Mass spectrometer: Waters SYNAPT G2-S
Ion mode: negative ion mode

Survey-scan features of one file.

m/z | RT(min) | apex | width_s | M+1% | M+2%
331.064 | 1.70 | 2.2e4 | 3 | - | -
604.115 | 1.70 | 1.7e4 | 5 | 22 | -
125.024 | 1.70 | 1.7e4 | 6 | 6 | -
549.102 | 1.70 | 9.1e3 | 6 | - | -
283.138 | 1.70 | 9.0e3 | 5 | - | -
137.024 | 1.70 | 6.8e3 | 4 | - | -
323.035 | 1.70 | 5.7e3 | 5 | - | -
411.105 | 1.72 | 1.1e4 | 7 | - | -
191.055 | 1.72 | 5.7e3 | 5 | - | -
173.044 | 1.72 | 5.6e3 | 3 | - | -
248.969 | 1.72 | 4.9e3 | 3 | - | -
288.052 | 1.73 | 1.0e4 | 3 | 19 | -
285.058 | 1.73 | 6.6e3 | 10 | - | -
303.117 | 1.73 | 5.7e3 | 3 | - | -
380.058 | 1.75 | 2.8e5 | 4 | 13 | 2
263.021 | 1.75 | 1.6e5 | 4 | 8 | 4
113.024 | 1.75 | 4.3e4 | 4 | 5 | -
477.119 | 1.75 | 2.4e4 | 3 | - | -
263.999 | 1.75 | 2.3e4 | 3 | 10 | -
175.024 | 1.75 | 1.9e4 | 8 | 7 | -
201.009 | 1.75 | 1.9e4 | 3 | - | -
246.990 | 1.75 | 1.3e4 | 4 | - | -
249.060 | 1.75 | 1.2e4 | 4 | - | -
204.029 | 1.75 | 9.4e3 | 3 | - | -
343.064 | 1.75 | 7.0e3 | 3 | - | -
230.995 | 1.75 | 6.9e3 | 5 | - | -
183.065 | 1.75 | 5.4e3 | 4 | - | -
265.081 | 1.75 | 5.3e3 | 3 | - | -
507.129 | 1.77 | 1.8e5 | 5 | - | -
229.118 | 1.77 | 4.1e4 | 4 | - | -
220.975 | 1.77 | 3.3e4 | 4 | - | -
317.048 | 1.77 | 2.8e4 | 3 | - | -
183.029 | 1.77 | 1.2e4 | 4 | - | -
188.092 | 1.77 | 8.6e3 | 9 | - | -
329.048 | 1.77 | 6.9e3 | 4 | - | -
187.108 | 1.77 | 5.8e3 | 4 | - | -
139.039 | 1.77 | 5.3e3 | 5 | - | -
162.022 | 1.77 | 5.1e3 | 8 | - | -
315.069 | 1.79 | 9.5e4 | 7 | 11 | -
274.001 | 1.79 | 2.7e4 | 4 | - | -
248.004 | 1.79 | 2.5e4 | 3 | - | -
401.104 | 1.79 | 2.4e4 | 3 | - | -
477.082 | 1.79 | 2.3e4 | 3 | 16 | -
259.128 | 1.79 | 1.9e4 | 3 | - | -
220.063 | 1.79 | 1.8e4 | 3 | - | -
413.104 | 1.79 | 5.8e3 | 4 | 20 | -
295.128 | 1.80 | 1.6e5 | 3 | 11 | -
365.014 | 1.80 | 6.8e4 | 4 | - | -
206.996 | 1.80 | 4.1e4 | 4 | - | -
161.045 | 1.80 | 2.8e4 | 3 | - | -
144.066 | 1.80 | 2.3e4 | 4 | - | -
225.086 | 1.80 | 2.2e4 | 3 | - | -
287.122 | 1.80 | 2.1e4 | 3 | - | -
188.985 | 1.80 | 1.3e4 | 4 | - | -
271.128 | 1.80 | 8.2e3 | 4 | - | -
277.036 | 1.80 | 5.7e3 | 5 | - | -
101.024 | 1.80 | 5.1e3 | 3 | - | -
449.088 | 1.80 | 5.0e3 | 5 | 16 | -
357.079 | 1.82 | 1.6e5 | 4 | - | -
218.102 | 1.82 | 1.4e5 | 4 | - | -
232.974 | 1.82 | 1.2e5 | 4 | - | -
216.980 | 1.82 | 1.1e5 | 4 | - | -
263.075 | 1.82 | 3.0e4 | 5 | - | -
137.024 | 1.82 | 1.8e4 | 4 | - | -
285.143 | 1.82 | 1.7e4 | 4 | - | -
214.071 | 1.82 | 1.4e4 | 4 | - | -
179.034 | 1.82 | 6.3e3 | 6 | - | -
395.061 | 1.82 | 5.3e3 | 3 | - | -
233.011 | 1.84 | 9.9e4 | 5 | 7 | 4
218.995 | 1.84 | 4.1e4 | 5 | - | -
153.018 | 1.84 | 3.0e4 | 4 | 8 | -
277.000 | 1.84 | 1.2e4 | 5 | - | -
249.005 | 1.84 | 1.1e4 | 6 | - | -
200.001 | 1.84 | 8.7e3 | 5 | - | -
279.106 | 1.84 | 7.0e3 | 4 | - | -
197.044 | 1.84 | 6.8e3 | 5 | - | -
227.996 | 1.84 | 6.5e3 | 5 | - | -
261.005 | 1.87 | 6.5e5 | 4 | 7 | 4
246.990 | 1.87 | 6.1e5 | 4 | - | -
167.034 | 1.87 | 8.7e4 | 4 | - | -
203.001 | 1.87 | 2.8e4 | 4 | - | -
303.069 | 1.87 | 2.3e4 | 5 | 15 | -
245.011 | 1.87 | 1.8e4 | 6 | - | -
123.045 | 1.87 | 1.5e4 | 4 | - | -
152.011 | 1.87 | 1.4e4 | 6 | - | -
181.050 | 1.87 | 8.9e3 | 5 | - | -
153.055 | 1.87 | 6.8e3 | 5 | - | -
305.031 | 1.87 | 6.7e3 | 5 | 10 | -
217.016 | 1.88 | 4.8e5 | 3 | 7 | 3
308.078 | 1.88 | 2.7e4 | 3 | - | -
137.060 | 1.88 | 2.6e4 | 6 | - | -
328.064 | 1.88 | 5.3e3 | 10 | - | -
395.024 | 1.88 | 5.0e3 | 7 | - | -
230.995 | 1.90 | 2.2e6 | 4 | - | -
151.039 | 1.90 | 1.3e5 | 4 | 7 | -
232.992 | 1.90 | 7.5e4 | 3 | 5 | -
204.029 | 1.90 | 3.3e4 | 4 | - | -
160.039 | 1.90 | 3.2e4 | 4 | - | -
123.008 | 1.90 | 9.6e3 | 7 | - | -
187.006 | 1.90 | 9.4e3 | 6 | - | -
107.050 | 1.90 | 7.0e3 | 4 | - | -
462.995 | 1.90 | 6.9e3 | 3 | - | -
204.980 | 1.92 | 1.1e6 | 4 | 5 | 3
125.024 | 1.92 | 9.0e4 | 5 | 5 | -
345.036 | 1.92 | 1.5e4 | 3 | - | -
409.075 | 1.92 | 7.8e3 | 5 | - | -
276.053 | 1.92 | 6.3e3 | 3 | - | -
258.990 | 1.93 | 6.7e4 | 4 | 9 | -
238.074 | 1.93 | 2.6e4 | 3 | - | -
216.980 | 1.93 | 2.4e4 | 4 | - | -
369.079 | 1.93 | 8.4e3 | 6 | - | -
179.034 | 1.93 | 7.9e3 | 5 | - | -
302.031 | 1.93 | 7.4e3 | 3 | - | -
275.021 | 1.93 | 5.5e3 | 4 | - | -
274.036 | 1.93 | 4.9e3 | 3 | - | -
315.069 | 1.95 | 2.4e4 | 3 | - | -
371.094 | 1.95 | 1.2e4 | 5 | - | -
355.064 | 1.95 | 7.4e3 | 16 | - | -
287.003 | 1.95 | 5.5e3 | 3 | - | -
188.985 | 1.97 | 1.8e6 | 5 | 5 | 3
109.029 | 1.97 | 2.1e5 | 5 | 5 | -
181.049 | 1.97 | 2.3e4 | 4 | 10 | -
224.055 | 1.97 | 6.0e3 | 3 | - | -
274.091 | 1.99 | 1.2e4 | 4 | - | -
187.006 | 1.99 | 1.1e4 | 4 | 10 | -
399.088 | 1.99 | 5.0e3 | 3 | - | -
279.100 | 2.00 | 4.9e4 | 4 | - | -
144.045 | 2.00 | 2.6e4 | 4 | 11 | -
324.070 | 2.00 | 1.4e4 | 4 | 16 | -
372.090 | 2.00 | 1.1e4 | 7 | - | -
303.015 | 2.00 | 1.1e4 | 4 | - | -
414.136 | 2.00 | 1.0e4 | 5 | - | -
188.034 | 2.00 | 8.7e3 | 4 | - | -
223.060 | 2.00 | 6.3e3 | 5 | - | -
306.099 | 2.00 | 6.2e3 | 4 | - | -
433.109 | 2.02 | 4.7e4 | 4 | 19 | -
227.996 | 2.02 | 1.3e4 | 6 | - | -
301.054 | 2.02 | 1.3e4 | 6 | - | -
137.024 | 2.02 | 7.3e3 | 5 | - | -
285.060 | 2.05 | 1.1e5 | 4 | - | -
621.102 | 2.05 | 1.5e4 | 5 | - | -
156.066 | 2.05 | 1.3e4 | 6 | - | -
278.105 | 2.05 | 1.0e4 | 4 | - | -
230.012 | 2.05 | 6.4e3 | 4 | - | -
329.085 | 2.05 | 6.4e3 | 4 | - | -
232.975 | 2.05 | 6.0e3 | 6 | 9 | 31
389.178 | 2.05 | 5.8e3 | 8 | - | -
222.076 | 2.05 | 5.2e3 | 5 | - | -
336.070 | 2.07 | 2.8e5 | 3 | 12 | -
163.039 | 2.07 | 8.6e4 | 5 | 8 | -
247.027 | 2.07 | 7.0e4 | 5 | 8 | -
261.006 | 2.07 | 7.0e4 | 5 | 7 | 4
160.040 | 2.07 | 4.6e4 | 3 | 9 | -
175.024 | 2.07 | 3.2e4 | 5 | 6 | 7
113.024 | 2.07 | 2.2e4 | 5 | 6 | -
119.050 | 2.07 | 1.1e4 | 7 | - | -
622.133 | 2.07 | 8.8e3 | 7 | - | -
350.125 | 2.07 | 8.2e3 | 5 | - | -
457.178 | 2.07 | 7.6e3 | 5 | 22 | -
167.071 | 2.07 | 6.3e3 | 5 | - | -
190.053 | 2.07 | 5.9e3 | 5 | - | -
365.142 | 2.07 | 5.6e3 | 6 | - | -
415.157 | 2.07 | 5.5e3 | 6 | 26 | -
497.070 | 2.07 | 5.0e3 | 3 | - | -
273.006 | 2.08 | 5.0e5 | 4 | 8 | 2
193.050 | 2.08 | 1.1e5 | 3 | 9 | -
245.011 | 2.08 | 1.0e5 | 4 | 8 | -
272.058 | 2.08 | 4.1e4 | 3 | - | -
623.117 | 2.08 | 1.9e4 | 6 | 25 | -
333.026 | 2.08 | 1.5e4 | 4 | - | -
293.014 | 2.08 | 1.2e4 | 7 | - | -
134.037 | 2.08 | 9.3e3 | 3 | - | -
178.026 | 2.08 | 8.9e3 | 3 | - | -
149.060 | 2.08 | 5.8e3 | 3 | - | -
229.016 | 2.08 | 5.4e3 | 6 | - | -
258.990 | 2.10 | 1.2e5 | 4 | 9 | 4
275.021 | 2.10 | 9.9e4 | 4 | 9 | 3
179.034 | 2.10 | 2.8e4 | 5 | 8 | -
609.138 | 2.10 | 2.6e4 | 4 | 30 | 7
293.122 | 2.10 | 1.7e4 | 6 | 11 | -
151.040 | 2.10 | 1.6e4 | 4 | - | -
135.044 | 2.10 | 8.8e3 | 5 | - | -
233.011 | 2.10 | 8.5e3 | 4 | - | -
783.134 | 2.10 | 7.5e3 | 8 | - | -
172.991 | 2.12 | 6.6e5 | 4 | 5 | 3
175.060 | 2.12 | 8.3e4 | 3 | - | -
158.082 | 2.12 | 7.6e4 | 4 | 7 | -
582.082 | 2.12 | 2.2e4 | 4 | 22 | -
115.040 | 2.12 | 1.2e4 | 3 | - | -
162.055 | 2.12 | 1.1e4 | 4 | - | -
270.990 | 2.12 | 9.4e3 | 4 | - | -
341.085 | 2.12 | 6.7e3 | 6 | - | -
269.065 | 2.13 | 3.0e4 | 3 | - | -
463.083 | 2.13 | 1.6e4 | 4 | 21 | -
153.019 | 2.13 | 1.5e4 | 4 | - | -
455.064 | 2.13 | 1.2e4 | 5 | - | -
287.054 | 2.13 | 5.4e3 | 5 | 23 | -
319.137 | 2.13 | 4.9e3 | 8 | - | -
239.996 | 2.15 | 4.9e4 | 3 | 9 | -
433.109 | 2.15 | 4.6e4 | 4 | 19 | -
